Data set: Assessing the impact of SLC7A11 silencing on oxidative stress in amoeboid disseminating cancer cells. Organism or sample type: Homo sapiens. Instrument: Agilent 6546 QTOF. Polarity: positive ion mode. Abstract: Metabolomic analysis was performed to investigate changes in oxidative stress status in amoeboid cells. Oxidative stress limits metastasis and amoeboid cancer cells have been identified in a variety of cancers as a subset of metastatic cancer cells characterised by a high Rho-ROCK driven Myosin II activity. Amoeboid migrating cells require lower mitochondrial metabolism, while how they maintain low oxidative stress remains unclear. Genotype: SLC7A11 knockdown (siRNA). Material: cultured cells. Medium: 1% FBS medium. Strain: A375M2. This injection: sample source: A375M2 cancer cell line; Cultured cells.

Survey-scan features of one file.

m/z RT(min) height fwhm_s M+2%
852.752 8.64 1.4e4 5 -
988.908 8.64 1.4e4 6 -
987.705 8.64 1.4e4 7 -
1023.299 8.64 1.3e4 7 -
853.252 8.64 1.3e4 5 -
1234.878 8.64 9.9e3 7 -
1027.890 8.64 9.8e3 5 -
992.902 8.64 9.3e3 5 -
859.243 8.64 9.3e3 5 -
1023.509 8.64 9.3e3 6 -
1023.700 8.64 9.3e3 6 -
992.503 8.64 8.4e3 5 -
711.500 8.64 8.2e3 4 -
617.696 8.64 8.1e3 4 -
829.746 8.64 7.9e3 5 -
852.584 8.64 7.8e3 6 -
1234.632 8.64 7.5e3 5 -
1031.088 8.64 7.4e3 5 -
992.703 8.64 7.4e3 6 -
989.108 8.64 7.3e3 4 -
1030.889 8.64 7.3e3 5 -
711.785 8.64 6.9e3 4 -
1027.695 8.64 6.9e3 5 -
993.306 8.64 6.7e3 8 -
731.504 8.64 6.4e3 4 -
888.574 8.64 6.4e3 4 -
995.493 8.64 6.0e3 5 -
711.931 8.64 5.8e3 4 -
731.218 8.64 5.5e3 6 -
848.924 8.64 5.3e3 4 -
996.102 8.64 4.9e3 5 -
1031.488 8.64 4.7e3 6 -
992.307 8.64 4.7e3 4 -
827.085 8.64 4.6e3 6 -
829.578 8.64 4.6e3 4 -
1023.497 8.66 1.2e4 5 -
1023.096 8.66 8.6e3 5 -
995.695 8.66 7.9e3 8 -
1023.902 8.66 7.2e3 6 -
1031.288 8.66 6.2e3 6 -
